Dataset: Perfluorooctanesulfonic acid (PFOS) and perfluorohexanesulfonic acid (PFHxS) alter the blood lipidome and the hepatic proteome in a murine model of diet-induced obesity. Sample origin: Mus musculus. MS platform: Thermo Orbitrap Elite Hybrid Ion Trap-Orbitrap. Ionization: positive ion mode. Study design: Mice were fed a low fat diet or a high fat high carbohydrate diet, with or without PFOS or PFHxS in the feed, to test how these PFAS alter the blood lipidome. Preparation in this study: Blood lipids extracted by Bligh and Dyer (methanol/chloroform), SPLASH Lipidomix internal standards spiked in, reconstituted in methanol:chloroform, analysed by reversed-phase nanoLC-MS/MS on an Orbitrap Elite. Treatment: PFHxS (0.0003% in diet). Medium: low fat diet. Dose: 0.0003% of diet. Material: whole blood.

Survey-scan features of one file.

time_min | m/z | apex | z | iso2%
16.37 | 350.987 | 7.0e2 | - | -
16.39 | 451.122 | 1.4e3 | - | -
16.41 | 839.842 | 7.7e2 | - | -
16.46 | 475.003 | 7.6e2 | - | -
16.46 | 566.828 | 7.2e2 | - | -
16.51 | 572.845 | 8.3e2 | - | -
16.51 | 521.848 | 6.7e2 | - | -
16.54 | 1032.771 | 6.5e2 | - | -
16.56 | 580.124 | 6.7e2 | - | -
16.59 | 708.820 | 8.4e2 | - | -
16.59 | 724.830 | 6.6e2 | - | -
16.62 | 392.288 | 7.0e2 | - | -
16.62 | 821.820 | 6.7e2 | - | -
16.62 | 981.775 | 6.1e2 | - | -
16.70 | 1144.769 | 7.1e2 | - | -
16.70 | 582.103 | 7.0e2 | - | -
16.73 | 648.849 | 6.2e2 | - | -
16.76 | 481.834 | 6.5e2 | - | -
16.78 | 845.800 | 7.3e2 | - | -
16.87 | 576.844 | 6.2e2 | - | -
16.94 | 703.808 | 8.3e2 | - | -
16.99 | 1240.747 | 6.7e2 | - | -
16.99 | 670.174 | 6.4e2 | - | -
16.99 | 1325.726 | 6.2e2 | - | -
17.11 | 866.802 | 9.6e2 | - | -
17.14 | 452.870 | 1.0e3 | - | -
17.19 | 357.073 | 6.9e2 | - | -
17.23 | 968.795 | 2.0e3 | 1 | -
17.23 | 389.178 | 1.4e3 | - | -
17.23 | 624.847 | 8.5e2 | - | -
17.23 | 566.812 | 6.7e2 | - | -
17.26 | 418.033 | 7.7e2 | - | -
17.26 | 896.797 | 6.1e2 | - | -
17.31 | 527.069 | 7.3e2 | - | -
17.36 | 689.158 | 7.0e2 | - | -
17.36 | 697.850 | 6.2e2 | - | -
17.42 | 832.821 | 2.7e3 | - | -
17.44 | 974.812 | 1.7e3 | - | -
17.44 | 1189.750 | 8.6e2 | - | -
17.52 | 350.187 | 7.0e2 | - | -
